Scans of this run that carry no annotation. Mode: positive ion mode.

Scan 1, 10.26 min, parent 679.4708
- above 70% of base peak: 365.135
- 30-70%: 337.105; 663.449
- 10-30%: 677.415; 366.139; 338.105; 551.333; 664.457; 495.264; 607.390

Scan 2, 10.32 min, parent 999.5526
- above 70% of base peak: 337.105
- 10-30%: 338.108; 685.435; 686.440

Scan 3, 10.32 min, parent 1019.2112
- above 70% of base peak: 1019.211
- 30-70%: 1017.692
- 10-30%: 1016.737; 1016.231; 1015.712; 1015.208
- below 10%: 87.043; 1017.232; 995.176; 994.689

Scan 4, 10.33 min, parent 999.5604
- above 70% of base peak: 337.106
- 10-30%: 338.109; 685.437
- below 10%: 686.446

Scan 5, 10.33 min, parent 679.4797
- above 70% of base peak: 663.456; 365.136
- 30-70%: 495.264; 551.329; 337.106; 607.393; 664.452; 439.203; 677.411
- 10-30%: 366.141

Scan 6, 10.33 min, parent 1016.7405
- above 70% of base peak: 1015.203; 1016.737
- 30-70%: 87.043; 117.089; 995.181
- 10-30%: 679.464; 1013.228; 854.584; 81.028; 145.085

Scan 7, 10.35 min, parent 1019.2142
- above 70% of base peak: 1019.212
- 30-70%: 1017.686
- 10-30%: 1016.227; 1016.731
- below 10%: 1015.710; 1015.199; 1017.233; 87.043; 117.090; 679.460

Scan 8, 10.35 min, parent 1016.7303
- above 70% of base peak: 1016.731; 1015.209
- 30-70%: 117.091; 87.042; 853.601; 737.497
- 10-30%: 995.183; 795.532; 355.285; 995.673

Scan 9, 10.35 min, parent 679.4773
- above 70% of base peak: 365.136
- 30-70%: 663.454; 337.105; 495.269; 677.414
- 10-30%: 664.460; 366.136; 551.329; 439.204; 607.389

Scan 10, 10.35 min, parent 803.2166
- above 70% of base peak: 803.221
- 10-30%: 800.556; 800.876; 801.229; 801.578; 87.043
- below 10%: 305.864; 117.094; 801.518; 799.919

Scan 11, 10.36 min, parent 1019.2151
- above 70% of base peak: 1019.212
- 30-70%: 1017.685
- 10-30%: 1016.723; 1016.229
- below 10%: 1015.712; 1017.229; 1015.211; 87.043; 679.455; 853.585

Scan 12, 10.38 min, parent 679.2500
- above 70% of base peak: 365.137
- 30-70%: 337.107; 663.455
- 10-30%: 677.406; 495.265; 366.136
- below 10%: 551.329; 664.456; 607.388; 338.106

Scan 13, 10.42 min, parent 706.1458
- above 70% of base peak: 365.135
- 30-70%: 706.143
- 10-30%: 366.138
- below 10%: 703.815; 704.453; 687.134; 704.144; 117.089; 704.501; 687.475

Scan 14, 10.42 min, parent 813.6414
- above 70% of base peak: 813.637
- 10-30%: 812.060; 283.258
- below 10%: 811.605; 811.528; 284.260; 811.670; 150.097; 525.854; 809.678

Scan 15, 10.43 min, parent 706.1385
- above 70% of base peak: 365.135; 706.141
- 10-30%: 87.043; 366.134; 704.145; 703.819; 704.456
- below 10%: 704.506; 686.795; 703.548

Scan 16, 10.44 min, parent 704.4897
- above 70% of base peak: 365.136
- 10-30%: 704.491; 117.090; 203.128
- below 10%: 87.042; 701.395; 701.518; 233.175; 258.169; 366.146

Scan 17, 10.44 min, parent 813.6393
- above 70% of base peak: 813.642
- 10-30%: 812.065
- below 10%: 811.548; 250.933; 792.031; 796.290; 87.043; 153.137; 810.751; 811.616

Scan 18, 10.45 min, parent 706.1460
- above 70% of base peak: 706.145; 365.135
- 10-30%: 703.816; 704.484; 81.029
- below 10%: 366.143; 87.044; 337.098; 117.089; 203.129

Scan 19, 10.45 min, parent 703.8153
- above 70% of base peak: 365.133
- 10-30%: 87.043; 703.808; 366.137; 699.974; 81.028; 287.186
- below 10%: 200.126; 117.090; 701.526

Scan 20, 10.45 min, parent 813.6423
- above 70% of base peak: 813.640
- below 10%: 284.267; 87.043; 809.687; 811.543; 283.264; 337.103; 812.077; 798.956; 811.627

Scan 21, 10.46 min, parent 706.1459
- above 70% of base peak: 706.144
- 30-70%: 365.137
- 10-30%: 366.139
- below 10%: 704.482; 704.156; 703.815; 87.043; 175.135; 139.074; 267.181

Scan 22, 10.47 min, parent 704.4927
- above 70% of base peak: 365.137
- 10-30%: 87.044; 81.030; 117.091
- below 10%: 203.128; 366.137; 702.837; 701.529; 701.486; 200.120

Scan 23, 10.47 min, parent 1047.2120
- above 70% of base peak: 1047.211
- 10-30%: 1044.739; 1044.223; 1045.244; 87.042
- below 10%: 203.127; 1019.204; 1024.205; 1023.702; 1043.271

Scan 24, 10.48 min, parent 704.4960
- above 70% of base peak: 365.140
- 30-70%: 366.143
- 10-30%: 87.042; 200.122; 702.501; 117.091; 81.029; 215.146; 701.542; 186.125

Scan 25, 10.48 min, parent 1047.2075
- above 70% of base peak: 1047.204
- 10-30%: 1044.730; 1044.236
- below 10%: 1045.248; 87.043; 175.131; 1024.209; 313.191; 1044.305; 737.499

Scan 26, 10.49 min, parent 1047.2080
- above 70% of base peak: 1047.208
- 30-70%: 1044.728
- 10-30%: 1044.237; 1045.250
- below 10%: 1024.709; 117.090; 175.133; 705.472; 1045.647; 186.123

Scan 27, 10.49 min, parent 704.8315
- above 70% of base peak: 365.136
- 30-70%: 87.043
- 10-30%: 366.141; 81.033; 229.143; 702.492; 117.090
- below 10%: 203.134; 702.531; 175.130

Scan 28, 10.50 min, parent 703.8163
- above 70% of base peak: 365.137
- 30-70%: 703.822; 87.044
- 10-30%: 175.132; 247.831; 200.119; 117.091; 186.125; 233.179; 305.871

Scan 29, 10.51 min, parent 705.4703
- above 70% of base peak: 705.470; 365.135
- 30-70%: 703.819
- 10-30%: 87.043; 366.138; 117.092
- below 10%: 679.463; 621.416; 81.029; 115.078

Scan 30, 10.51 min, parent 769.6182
- above 70% of base peak: 769.620
- below 10%: 766.667; 767.649; 767.589; 766.503; 767.518; 559.528; 310.187; 721.102; 748.020

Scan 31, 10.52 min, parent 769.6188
- above 70% of base peak: 769.618
- below 10%: 284.266; 768.020; 767.790; 767.872; 157.124; 747.510; 766.658; 248.149; 559.525

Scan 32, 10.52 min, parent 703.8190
- above 70% of base peak: 365.136
- 30-70%: 87.042; 703.811
- 10-30%: 117.090; 699.984; 267.182; 81.029; 200.124; 366.139; 273.189

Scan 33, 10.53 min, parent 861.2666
- above 70% of base peak: 861.264
- 30-70%: 857.670; 858.676
- 10-30%: 859.612; 859.678; 859.285; 858.603
- below 10%: 853.583; 854.595; 559.520

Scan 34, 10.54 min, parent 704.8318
- above 70% of base peak: 365.137
- 30-70%: 704.827
- 10-30%: 117.090; 87.042; 81.030; 233.176; 215.142; 702.494; 305.873; 203.129

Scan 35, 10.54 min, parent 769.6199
- above 70% of base peak: 769.620
- below 10%: 101.068; 284.271; 767.864; 768.029; 733.992; 767.587; 767.682; 766.207; 767.525

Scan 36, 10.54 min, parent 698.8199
- above 70% of base peak: 87.044; 559.519
- 30-70%: 696.466; 695.477; 695.736; 273.185; 117.089; 560.528; 503.323; 695.985

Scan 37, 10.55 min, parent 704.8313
- above 70% of base peak: 365.134
- 30-70%: 704.832
- 10-30%: 87.042; 366.139; 117.091; 325.219; 247.832; 233.177; 99.080; 175.131

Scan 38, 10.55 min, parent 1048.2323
- above 70% of base peak: 1048.227
- 30-70%: 1046.698
- 10-30%: 1045.243; 1044.722; 1045.751
- below 10%: 1044.220; 1023.708; 1024.212; 117.091; 1046.277

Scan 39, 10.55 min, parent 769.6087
- above 70% of base peak: 769.614
- below 10%: 101.070; 283.266; 765.666; 284.266; 715.479; 766.529; 705.504; 767.644; 487.292

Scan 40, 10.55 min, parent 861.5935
- above 70% of base peak: 861.596
- 30-70%: 857.669; 858.667; 859.615
- 10-30%: 859.273; 859.946; 859.673; 117.089
- below 10%: 858.295; 858.578

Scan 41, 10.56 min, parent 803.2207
- above 70% of base peak: 803.219
- 10-30%: 801.562; 801.223
- below 10%: 283.261; 215.147; 799.593; 117.089; 564.378; 795.541; 99.076

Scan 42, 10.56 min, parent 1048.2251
- above 70% of base peak: 1048.229
- 30-70%: 1046.703
- 10-30%: 1045.234; 1045.756; 1046.244; 1044.728; 1044.228
- below 10%: 87.041; 1024.209; 1023.689

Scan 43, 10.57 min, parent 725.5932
- above 70% of base peak: 685.434
- 30-70%: 725.588; 686.440
- below 10%: 706.817; 706.146; 704.465; 117.091; 722.509; 687.439; 706.485

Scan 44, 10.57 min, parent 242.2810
- above 70% of base peak: 242.284
- 10-30%: 107.965
- below 10%: 85.101; 173.019; 118.967; 224.999; 223.169; 87.974

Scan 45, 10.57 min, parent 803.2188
- above 70% of base peak: 803.222
- 30-70%: 801.575
- 10-30%: 801.239; 800.547
- below 10%: 801.478; 389.254; 283.261; 244.162; 203.125; 797.955

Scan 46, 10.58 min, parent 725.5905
- above 70% of base peak: 725.589; 685.437
- 30-70%: 686.438
- 10-30%: 706.483
- below 10%: 706.148; 687.441; 706.816; 722.511; 284.266; 722.566

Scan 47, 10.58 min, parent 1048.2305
- above 70% of base peak: 1048.231
- 30-70%: 1046.709
- 10-30%: 1045.238; 1045.750; 1046.255
- below 10%: 1044.732; 1044.228; 87.043; 255.159; 447.287

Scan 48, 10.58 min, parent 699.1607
- above 70% of base peak: 117.091
- 30-70%: 247.833; 175.133; 679.470; 695.474; 233.173; 215.146; 157.120; 87.042; 244.163

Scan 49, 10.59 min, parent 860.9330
- above 70% of base peak: 860.928
- 30-70%: 857.660
- 10-30%: 858.670; 859.268; 438.292
- below 10%: 858.598; 554.367; 737.492; 175.136; 670.967

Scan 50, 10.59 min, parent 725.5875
- above 70% of base peak: 725.590; 685.435
- 30-70%: 686.442
- 10-30%: 706.488
- below 10%: 687.443; 706.154; 722.526; 723.171; 337.107; 663.448

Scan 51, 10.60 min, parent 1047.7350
- above 70% of base peak: 1047.730
- 10-30%: 1045.243; 1045.756
- below 10%: 1044.229; 87.042; 1044.718; 1024.209; 679.452; 117.091; 969.664

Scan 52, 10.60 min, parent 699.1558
- above 70% of base peak: 175.134; 117.092; 447.298; 99.079
- 30-70%: 505.335; 247.828; 467.308; 695.733; 186.124; 438.288

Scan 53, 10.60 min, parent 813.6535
- above 70% of base peak: 813.645
- below 10%: 812.050; 811.659; 749.546; 117.094; 87.039; 784.071; 576.521; 809.640; 811.579

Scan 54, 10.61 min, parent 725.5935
- above 70% of base peak: 725.593; 685.440
- 30-70%: 686.442
- 10-30%: 706.486; 706.826; 706.147
- below 10%: 723.507; 687.455; 686.362; 723.836

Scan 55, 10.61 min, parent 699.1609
- above 70% of base peak: 467.310; 87.044; 679.459; 496.334; 117.088; 337.107
- 30-70%: 389.244; 612.412; 215.146; 505.337

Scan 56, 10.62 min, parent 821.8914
- above 70% of base peak: 821.887
- 30-70%: 819.900
- 10-30%: 820.232; 818.579; 818.260; 818.216; 803.229; 820.154; 818.922
- below 10%: 182.130

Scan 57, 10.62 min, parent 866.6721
- above 70% of base peak: 866.675
- 10-30%: 864.585; 862.281; 863.577; 862.932; 862.609
- below 10%: 87.045; 273.694; 861.602; 863.251

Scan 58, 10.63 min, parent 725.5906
- above 70% of base peak: 725.593; 685.437
- 10-30%: 686.443; 706.161; 687.442
- below 10%: 706.817; 706.503; 723.501; 707.163; 366.142

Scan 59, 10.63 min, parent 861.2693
- above 70% of base peak: 861.266
- 30-70%: 857.675
- 10-30%: 859.620; 859.285; 858.670; 525.355
- below 10%: 858.595; 795.552; 99.081; 467.318

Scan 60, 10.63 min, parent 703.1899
- above 70% of base peak: 365.135
- 30-70%: 267.182; 87.044; 186.126; 247.829; 389.253
- 10-30%: 699.970; 305.876; 409.276; 505.332

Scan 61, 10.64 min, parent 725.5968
- above 70% of base peak: 725.597; 685.439
- 30-70%: 686.441
- 10-30%: 706.160; 706.827; 723.507
- below 10%: 687.418; 706.497; 723.585; 723.173

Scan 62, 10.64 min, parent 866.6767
- above 70% of base peak: 866.675
- 10-30%: 863.578; 865.095
- below 10%: 862.597; 862.279; 861.605; 862.953; 861.930; 863.687; 207.126

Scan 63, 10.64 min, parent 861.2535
- above 70% of base peak: 857.672
- 30-70%: 859.616; 858.681; 859.283
- 10-30%: 857.599; 583.400; 525.349; 554.372; 87.043; 495.325

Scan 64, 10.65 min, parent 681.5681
- above 70% of base peak: 365.138
- 30-70%: 337.107; 366.140
- 10-30%: 681.570; 338.111
- below 10%: 678.423; 679.465; 495.265; 365.079; 663.452

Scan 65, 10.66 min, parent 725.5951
- above 70% of base peak: 725.597
- 30-70%: 685.437; 686.440
- below 10%: 706.491; 723.181; 87.043; 723.499; 706.151; 722.514; 687.454

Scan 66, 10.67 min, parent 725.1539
- above 70% of base peak: 685.439; 725.158
- 30-70%: 686.443
- 10-30%: 87.044; 706.150; 706.488; 723.169; 723.506; 687.448; 706.832

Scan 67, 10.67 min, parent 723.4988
- above 70% of base peak: 685.438
- 10-30%: 686.444; 283.264; 87.043; 723.497
- below 10%: 721.514; 720.577; 315.208; 117.092; 720.638

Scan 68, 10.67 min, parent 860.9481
- above 70% of base peak: 857.680; 859.284; 858.658
- 30-70%: 389.263; 438.295; 87.039; 857.580; 525.853; 583.397; 613.424

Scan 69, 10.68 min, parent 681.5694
- above 70% of base peak: 365.137
- 30-70%: 337.107; 681.568
- 10-30%: 366.140
- below 10%: 678.414; 663.460; 338.107; 679.474

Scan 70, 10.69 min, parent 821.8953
- above 70% of base peak: 821.894
- 30-70%: 820.244; 819.897
- 10-30%: 818.566; 803.222; 200.127; 87.043
- below 10%: 818.242; 819.834; 819.603

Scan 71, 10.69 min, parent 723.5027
- above 70% of base peak: 685.438
- 30-70%: 723.508; 87.042
- 10-30%: 686.434; 721.520; 283.265; 720.657; 117.092; 229.142; 338.110

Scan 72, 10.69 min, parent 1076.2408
- above 70% of base peak: 1076.235
- 30-70%: 1073.239; 1074.251
- 10-30%: 87.043; 1073.743; 1073.161
- below 10%: 944.224; 591.378; 1039.466; 502.105

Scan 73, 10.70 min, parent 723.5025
- above 70% of base peak: 685.442
- 30-70%: 686.444; 723.502; 721.516; 87.043; 283.265
- 10-30%: 720.642; 721.623; 720.499; 203.124

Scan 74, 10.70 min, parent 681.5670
- above 70% of base peak: 365.137
- 30-70%: 337.107; 681.570
- 10-30%: 366.139
- below 10%: 338.108; 678.414; 495.268; 663.450

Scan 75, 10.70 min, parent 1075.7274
- above 70% of base peak: 1075.731
- 10-30%: 1073.754; 1073.268; 1052.717; 1053.750; 203.131; 87.042; 1047.740
- below 10%: 1048.223; 417.245

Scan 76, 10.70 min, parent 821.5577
- above 70% of base peak: 821.557
- 10-30%: 818.591; 819.896; 157.125; 87.043; 117.091; 819.430; 819.257
- below 10%: 817.562; 803.916

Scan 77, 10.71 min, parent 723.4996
- above 70% of base peak: 685.442
- 30-70%: 723.502; 686.446; 87.044
- 10-30%: 283.265; 81.031; 200.122; 721.519; 721.644; 720.501

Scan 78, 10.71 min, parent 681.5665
- above 70% of base peak: 365.137
- 30-70%: 681.568; 337.105
- 10-30%: 366.140; 338.112
- below 10%: 678.409; 663.467; 679.446

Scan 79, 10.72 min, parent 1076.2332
- above 70% of base peak: 1076.228
- 10-30%: 1074.287; 1073.753; 87.043
- below 10%: 1073.250; 1053.731; 1047.734; 1053.226; 1052.728; 804.714

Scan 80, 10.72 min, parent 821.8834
- above 70% of base peak: 821.891
- 10-30%: 820.242; 819.894; 87.043
- below 10%: 803.197; 819.267; 802.883; 229.144; 787.031; 806.893

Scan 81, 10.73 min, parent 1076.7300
- above 70% of base peak: 1076.734
- 30-70%: 1073.253
- 10-30%: 1074.254; 1073.750; 1074.752
- below 10%: 1053.732; 87.044; 337.103; 200.120; 706.155

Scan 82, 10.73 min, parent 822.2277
- above 70% of base peak: 822.223
- 30-70%: 820.239
- 10-30%: 87.044; 820.573; 819.906; 803.220; 819.614
- below 10%: 818.587; 802.888; 487.319

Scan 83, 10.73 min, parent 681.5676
- above 70% of base peak: 365.136
- 30-70%: 337.106; 681.569; 366.142
- 10-30%: 338.105; 678.414
- below 10%: 679.466; 664.468; 663.458; 551.331

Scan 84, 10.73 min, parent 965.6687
- above 70% of base peak: 965.663
- 30-70%: 963.679; 961.177; 961.664
- 10-30%: 963.171; 962.683; 960.649; 191.118; 337.106; 832.700

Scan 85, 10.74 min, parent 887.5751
- above 70% of base peak: 887.573
- 30-70%: 591.258; 609.277
- 10-30%: 861.259; 861.929; 861.621; 559.234; 337.105; 885.946; 883.651

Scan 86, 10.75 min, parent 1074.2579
- above 70% of base peak: 87.042; 1074.248
- 30-70%: 1052.723; 1070.772; 1053.742; 88.047
- 10-30%: 1053.234; 145.084; 990.183; 1071.281

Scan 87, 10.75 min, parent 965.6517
- above 70% of base peak: 965.660
- 30-70%: 961.681
- 10-30%: 961.173; 962.150; 963.680; 655.443; 963.179; 943.164; 669.612; 921.610

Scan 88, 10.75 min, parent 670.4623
- above 70% of base peak: 667.553
- 30-70%: 668.552; 667.792; 667.454; 668.130
- 10-30%: 667.113; 365.129; 233.175; 646.908; 175.135

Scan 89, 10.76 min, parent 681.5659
- above 70% of base peak: 365.136
- 30-70%: 681.566; 337.104
- 10-30%: 366.139
- below 10%: 678.414; 338.107; 663.456; 664.456

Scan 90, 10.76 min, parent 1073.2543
- above 70% of base peak: 1073.250; 87.042
- 30-70%: 1053.229; 1052.728; 1053.745; 533.341; 337.094
- 10-30%: 1054.235; 604.416; 1071.277

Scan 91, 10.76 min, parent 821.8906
- above 70% of base peak: 821.884
- 30-70%: 820.235
- 10-30%: 819.894; 87.042; 685.444; 818.582; 819.614
- below 10%: 818.916; 283.266; 818.087

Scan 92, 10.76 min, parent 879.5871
- above 70% of base peak: 879.598
- 30-70%: 861.271; 876.651; 876.020
- 10-30%: 875.598; 821.886; 217.108; 876.299; 877.935; 877.732

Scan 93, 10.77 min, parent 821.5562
- above 70% of base peak: 821.544
- 30-70%: 819.899
- 10-30%: 87.042; 818.234; 818.591; 806.556; 818.911; 200.121; 803.214; 802.887

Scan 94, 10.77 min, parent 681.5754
- above 70% of base peak: 365.137
- 30-70%: 337.105
- 10-30%: 338.108; 366.139
- below 10%: 678.412; 663.450; 551.332; 367.144

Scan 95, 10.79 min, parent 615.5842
- above 70% of base peak: 615.581
- 30-70%: 612.417
- 10-30%: 611.898; 573.363; 612.904; 612.376
- below 10%: 211.017; 613.914; 612.317; 337.111

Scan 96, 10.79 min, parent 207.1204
- above 70% of base peak: 165.114
- 30-70%: 166.098
- 10-30%: 148.087
- below 10%: 148.130; 162.206; 166.067; 104.989; 83.058; 84.044; 124.088

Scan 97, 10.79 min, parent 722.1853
- above 70% of base peak: 685.441; 87.043
- 30-70%: 283.262; 99.080; 719.503; 720.001; 81.030; 718.825; 284.271
- 10-30%: 686.446

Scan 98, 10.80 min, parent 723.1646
- above 70% of base peak: 685.436
- 30-70%: 87.044; 723.165; 721.510
- 10-30%: 686.443; 229.143; 117.092; 709.477; 233.177; 287.189

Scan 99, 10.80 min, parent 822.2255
- above 70% of base peak: 822.225
- 30-70%: 820.570
- 10-30%: 819.901; 820.240; 818.586; 81.031; 785.521
- below 10%: 806.554; 803.220; 295.863

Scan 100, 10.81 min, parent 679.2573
- above 70% of base peak: 365.138
- 30-70%: 337.105
- 10-30%: 677.412; 366.140
- below 10%: 338.105

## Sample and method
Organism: Homo sapiens
Acquired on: maXis
Preparation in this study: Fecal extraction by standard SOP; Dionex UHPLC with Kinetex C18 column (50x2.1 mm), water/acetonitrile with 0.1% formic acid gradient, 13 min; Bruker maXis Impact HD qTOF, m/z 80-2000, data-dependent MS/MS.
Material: feces
Data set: Danone fermentation study
Keywords: fecal, fermentation, fermented foods
Repository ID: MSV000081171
